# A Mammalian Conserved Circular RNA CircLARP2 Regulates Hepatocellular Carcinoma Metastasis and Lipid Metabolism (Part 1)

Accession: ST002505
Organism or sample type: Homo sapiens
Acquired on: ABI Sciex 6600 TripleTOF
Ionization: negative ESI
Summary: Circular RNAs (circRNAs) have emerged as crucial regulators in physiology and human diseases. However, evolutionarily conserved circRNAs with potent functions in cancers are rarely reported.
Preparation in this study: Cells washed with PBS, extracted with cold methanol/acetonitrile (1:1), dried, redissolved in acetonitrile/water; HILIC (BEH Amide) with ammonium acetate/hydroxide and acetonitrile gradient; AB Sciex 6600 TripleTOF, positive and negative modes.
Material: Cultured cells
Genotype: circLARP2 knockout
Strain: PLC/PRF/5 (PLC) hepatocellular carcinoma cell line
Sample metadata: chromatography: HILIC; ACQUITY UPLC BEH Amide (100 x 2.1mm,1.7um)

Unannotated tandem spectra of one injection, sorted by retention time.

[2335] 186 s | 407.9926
strong (>30%): 78.956 140.983 195.973 196.022 196.038 211.203

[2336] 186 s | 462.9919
strong (>30%): 78.964 89.971 125.944 140.015 140.975 142.975 193.973 195.977 196.036 197.034 197.042 235.883 248.970 248.987 250.976 258.915 266.249 301.979 303.982 401.240 402.232 408.240

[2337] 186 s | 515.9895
strong (>30%): 140.005 142.970 195.975 196.042 241.216 250.980 258.924 463.289 466.322
medium (5-30%): 78.958 140.975 142.977 193.971 242.043 301.974 460.981 466.297

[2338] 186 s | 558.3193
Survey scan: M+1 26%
strong (>30%): 281.250 506.324 508.333
medium (5-30%): 224.064 282.250 283.264 303.223 500.259 507.323

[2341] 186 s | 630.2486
strong (>30%): 108.905 281.248 305.257 506.324 528.313 530.311 580.372 580.399
medium (5-30%): 301.210 303.223 507.329 571.265 612.099

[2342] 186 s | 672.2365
strong (>30%): 92.929 94.925 506.320 506.333
medium (5-30%): 108.897 630.391 654.279

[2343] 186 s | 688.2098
strong (>30%): 92.931 166.862 168.044 253.209 494.236 686.353

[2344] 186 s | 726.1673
strong (>30%): 688.486 688.534
medium (5-30%): 144.870 146.866 687.535 687.561 688.327

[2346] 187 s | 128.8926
strong (>30%): 79.955

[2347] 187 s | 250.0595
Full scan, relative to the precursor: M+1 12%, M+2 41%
strong (>30%): 82.041 218.118

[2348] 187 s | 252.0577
strong (>30%): 41.998 42.006 42.999 79.960 84.019 135.026 179.945 180.945 197.952 197.964 198.950

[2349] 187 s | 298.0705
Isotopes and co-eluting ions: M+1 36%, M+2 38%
strong (>30%): 92.926 164.022 208.076

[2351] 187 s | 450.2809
strong (>30%): 253.215 450.286
medium (5-30%): 74.022 78.959 83.050 87.055 140.010 152.999 171.002 196.039 240.236 253.256 254.209 268.061 297.248 341.248 362.115 389.234 407.096

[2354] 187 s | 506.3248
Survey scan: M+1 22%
strong (>30%): 281.250
medium (5-30%): 224.071 303.225

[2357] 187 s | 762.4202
strong (>30%): 281.245 506.317
medium (5-30%): 279.241 504.314 507.339 762.416

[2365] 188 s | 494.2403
strong (>30%): 436.287
medium (5-30%): 78.959 140.012 196.036 239.236 267.231 269.252 281.245 297.274 375.232 492.342 494.242

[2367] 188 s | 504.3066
strong (>30%): 279.227
medium (5-30%): 78.963 227.205 301.215 307.251 436.269 436.290

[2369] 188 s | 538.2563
strong (>30%): 281.250 478.289 480.307
medium (5-30%): 102.004 196.036 214.047 224.062 255.225 279.232 282.252 283.268 284.258 313.198 341.209 462.294 478.264 478.319 479.291 480.279 505.350 536.239 536.262 538.262

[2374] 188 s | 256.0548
strong (>30%): 41.997 111.018 124.045 166.066 199.956 201.814

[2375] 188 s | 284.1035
strong (>30%): 41.993 92.927

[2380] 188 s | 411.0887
strong (>30%): 144.970 172.066 180.943 192.051 195.977 218.033 267.140 283.105 293.057 315.084 319.029 319.054

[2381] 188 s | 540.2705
strong (>30%): 255.236 283.259 366.170 480.301 480.322 540.266

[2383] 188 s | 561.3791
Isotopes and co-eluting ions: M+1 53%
strong (>30%): 75.008 188.072 267.234 306.235 492.295 492.305 492.339 503.277 503.302 517.121 517.185 543.081

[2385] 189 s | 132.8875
strong (>30%): 78.958 97.933 100.923 132.886

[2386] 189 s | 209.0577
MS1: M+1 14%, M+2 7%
strong (>30%): 128.034

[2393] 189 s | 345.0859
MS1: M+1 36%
strong (>30%): 98.023 229.130 233.093
medium (5-30%): 41.994 42.001 82.018 83.019 91.057 115.051 134.045 134.059 137.070 158.063 178.069 189.104 202.122 225.073 230.129 233.108 307.091 307.118

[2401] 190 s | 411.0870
strong (>30%): 88.042 91.061 103.054 142.970 147.041 164.051 192.050 224.951 293.043 319.049

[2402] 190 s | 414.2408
strong (>30%): 43.002 83.046 130.085 134.045 150.886 178.076 198.948 198.964 218.027 268.984 269.008 319.232 336.264 368.248 380.235 380.255

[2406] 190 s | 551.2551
strong (>30%): 253.211 478.295 507.218
medium (5-30%): 140.973 189.065 224.075 281.248 528.294 551.249
weak (<5%): 168.045 187.111 189.083 254.216 331.251 331.269 353.980 479.294 508.219

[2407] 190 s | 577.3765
strong (>30%): 577.376
medium (5-30%): 189.065 253.202 253.215 303.235 478.288 497.330 507.218 559.235
